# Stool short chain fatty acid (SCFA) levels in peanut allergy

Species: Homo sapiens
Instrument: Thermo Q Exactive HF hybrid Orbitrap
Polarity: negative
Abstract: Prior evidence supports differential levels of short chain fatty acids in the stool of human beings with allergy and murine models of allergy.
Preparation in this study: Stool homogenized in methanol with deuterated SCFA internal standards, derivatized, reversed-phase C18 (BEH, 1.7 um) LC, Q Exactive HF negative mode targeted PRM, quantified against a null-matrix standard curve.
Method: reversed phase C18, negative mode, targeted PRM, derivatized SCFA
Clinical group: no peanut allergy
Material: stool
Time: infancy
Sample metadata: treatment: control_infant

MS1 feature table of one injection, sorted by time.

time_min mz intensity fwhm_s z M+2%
9.60 257.1030 1.1e4 22 - -
9.60 156.8944 7.6e3 22 - -
9.60 187.1333 6.8e3 8 - -
9.61 395.1299 9.4e3 4 - -
9.61 225.9153 7.6e3 5 - -
9.61 179.0342 7.5e3 5 - -
9.61 329.1428 7.1e3 2 - -
9.61 369.9056 6.6e3 12 - -
9.62 159.9810 9.1e3 6 - -
9.62 381.1354 9.0e3 3 - -
9.62 398.8866 7.6e3 8 - -
9.62 290.8735 6.5e3 7 - -
9.62 187.8729 6.1e3 3 - -
9.62 294.8853 5.5e3 9 - -
9.62 266.9100 5.3e3 3 - -
9.62 320.9039 7.3e3 62 - -
9.63 254.9207 6.9e3 4 - -
9.63 213.0148 1.2e4 30 - -
9.63 162.0187 9.4e3 19 - -
9.63 385.9391 5.1e3 7 - -
9.64 235.8610 9.4e3 6 - -
9.64 282.9498 6.8e3 9 - -
9.64 168.9481 5.9e3 5 - -
9.64 309.1321 5.9e3 2 - -
9.64 274.9603 6.8e3 5 - -
9.64 325.2917 6.7e3 1 - -
9.65 323.1502 7.0e3 4 - -
9.65 321.9040 7.0e3 63 - -
9.65 297.0611 1.6e4 7 - -
9.65 174.9138 1.3e4 7 - -
9.65 325.0792 1.1e4 6 - -
9.65 171.8309 8.3e3 4 - -
9.65 157.0861 6.9e3 27 - -
9.65 234.1579 6.8e3 17 - -
9.65 387.1147 5.2e3 5 - -
9.66 288.9006 5.3e3 4 - -
9.67 345.1554 1.0e4 4 - -
9.67 379.9220 6.6e3 20 - -
9.67 299.0204 6.1e3 12 - -
9.67 209.9209 5.5e3 2 - -
9.67 193.9316 5.4e3 7 - -
9.67 269.1395 5.2e3 7 - -
9.67 171.9799 1.3e4 4 - -
9.67 371.1899 1.1e4 4 - -
9.67 242.1476 9.0e3 9 - -
9.67 259.8162 5.5e3 4 - -
9.68 153.9323 5.7e3 2 - -
9.68 172.9817 5.2e3 4 - -
9.68 308.1564 9.8e3 9 - -
9.68 242.8746 8.2e3 6 - -
9.68 356.1620 1.1e4 5 - -
9.68 152.0343 6.0e3 5 - -
9.68 199.0970 5.8e3 5 - -
9.69 197.1541 9.8e3 9 - -
9.69 228.9938 6.2e3 28 - -
9.69 242.1759 5.8e3 6 - -
9.69 297.2442 1.8e4 5 - -
9.69 325.2885 1.1e4 5 - -
9.69 235.9903 8.9e3 5 - -
9.69 324.9426 7.0e3 14 - -
9.69 403.8785 5.9e3 8 - -
9.69 243.9559 5.5e3 4 - -
9.69 393.1413 5.1e3 2 - -
9.70 214.1071 5.6e3 10 - -
9.70 179.9020 5.3e3 5 - -
9.70 237.0767 1.0e4 3 - -
9.70 213.0223 6.2e3 5 - -
9.71 294.9854 9.3e3 60 - -
9.71 191.1071 6.2e3 10 - -
9.71 154.0136 5.4e3 3 - -
9.71 292.8706 5.2e3 4 - -
9.71 460.0864 9.5e3 23 - -
9.71 171.8309 8.7e3 7 - -
9.71 358.8611 5.1e3 5 - -
9.72 339.1272 6.3e3 9 - -
9.73 391.8971 7.3e3 10 - -
9.73 381.0882 6.5e3 3 - -
9.73 179.8915 6.4e3 6 - -
9.73 450.1185 6.1e3 3 - -
9.73 372.0952 5.9e3 2 - -
9.73 440.1327 1.3e4 3 - -
9.73 322.9045 6.5e3 5 - -
9.73 163.9405 6.3e3 5 - -
9.73 488.1176 5.9e3 11 - -
9.73 266.9101 5.6e3 15 - -
9.73 316.9061 5.4e3 4 - -
9.74 378.0693 1.1e4 2 - -
9.74 336.1568 6.5e3 2 - -
9.74 188.9324 5.5e3 4 - -
9.74 344.1619 1.5e4 4 - -
9.74 411.1461 7.8e3 5 - -
9.75 274.9603 8.6e3 11 - -
9.75 447.1438 6.8e3 10 - -
9.75 498.2900 1.9e4 2 - -
9.75 382.1308 1.8e4 19 - -
9.75 174.9975 9.7e3 2 - -
9.76 438.2791 1.2e4 11 - -
9.76 469.9131 7.8e3 13 - -
9.76 182.9879 6.9e3 23 - -
9.76 417.1121 5.7e3 10 - -
